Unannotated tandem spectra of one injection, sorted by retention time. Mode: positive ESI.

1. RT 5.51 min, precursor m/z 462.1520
269.1281: 45; 314.2468: 55; 339.3242: 51; 399.1100: 103; 402.3093: 50; 433.4233: 102; 444.3147: 200; 445.2278: 999; 446.2625: 65; 453.8591: 37

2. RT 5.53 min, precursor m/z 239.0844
109.1371: 51; 119.1524: 50; 133.1107: 369; 151.0908: 45; 165.2016: 53; 177.1306: 124; 193.1156: 66; 203.2020: 105; 221.1819: 999; 229.0463: 49

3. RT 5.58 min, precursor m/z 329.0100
98.9852: 999; 174.9937: 228; 176.9905: 114; 252.9985: 28; 268.2660: 90

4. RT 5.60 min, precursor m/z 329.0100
174.9707: 108; 176.9730: 58; 245.2142: 52; 251.0109: 499; 252.9149: 999; 268.3324: 82; 301.1791: 20; 310.9955: 143; 319.9321: 24

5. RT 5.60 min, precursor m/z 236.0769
109.0050: 359; 174.0926: 378; 210.9191: 526; 219.0499: 999

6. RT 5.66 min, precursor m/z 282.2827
142.1666: 42; 149.1472: 53; 151.1293: 36; 156.1912: 39; 163.1785: 52; 226.2251: 39; 247.2321: 539; 264.2992: 117; 265.2954: 999; 265.9773: 41

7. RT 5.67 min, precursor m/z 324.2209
128.9549: 999; 180.8363: 406

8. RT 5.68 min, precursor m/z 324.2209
199.1894: 66; 240.1884: 92; 261.1920: 358; 277.3485: 131; 278.1785: 101; 279.3083: 999; 288.0049: 65; 306.3008: 571; 307.1943: 327; 314.6829: 162

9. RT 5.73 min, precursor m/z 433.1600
215.1336: 106; 222.9715: 101; 245.0490: 141; 279.0308: 390; 320.9395: 603; 322.9571: 132; 335.2231: 75; 377.0637: 999; 378.0765: 51; 415.3071: 51

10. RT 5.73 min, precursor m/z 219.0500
95.0502: 109; 105.0459: 113; 141.0019: 729; 219.0496: 999

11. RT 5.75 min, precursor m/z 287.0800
97.0057: 28; 98.9854: 32; 125.0010: 60; 160.9778: 70; 162.9749: 27; 177.0692: 999; 222.9708: 49; 224.9680: 94; 226.2188: 23; 287.0836: 798

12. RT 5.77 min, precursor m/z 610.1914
149.0466: 165; 221.0865: 230; 239.0975: 190; 281.0549: 100; 285.0126: 273; 299.0650: 237; 355.0732: 999; 400.9891: 63; 415.0412: 128; 418.9977: 79

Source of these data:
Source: Mus musculus
Instrument: LTQ Orbitrap Velos
Preparation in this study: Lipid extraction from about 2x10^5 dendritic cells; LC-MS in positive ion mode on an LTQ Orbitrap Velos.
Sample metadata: treatment: West Nile virus wild type (WNV-NY); time: 8 h; method: lipidomics, positive mode, LTQ Orbitrap Velos; material: dendritic cells
Dataset: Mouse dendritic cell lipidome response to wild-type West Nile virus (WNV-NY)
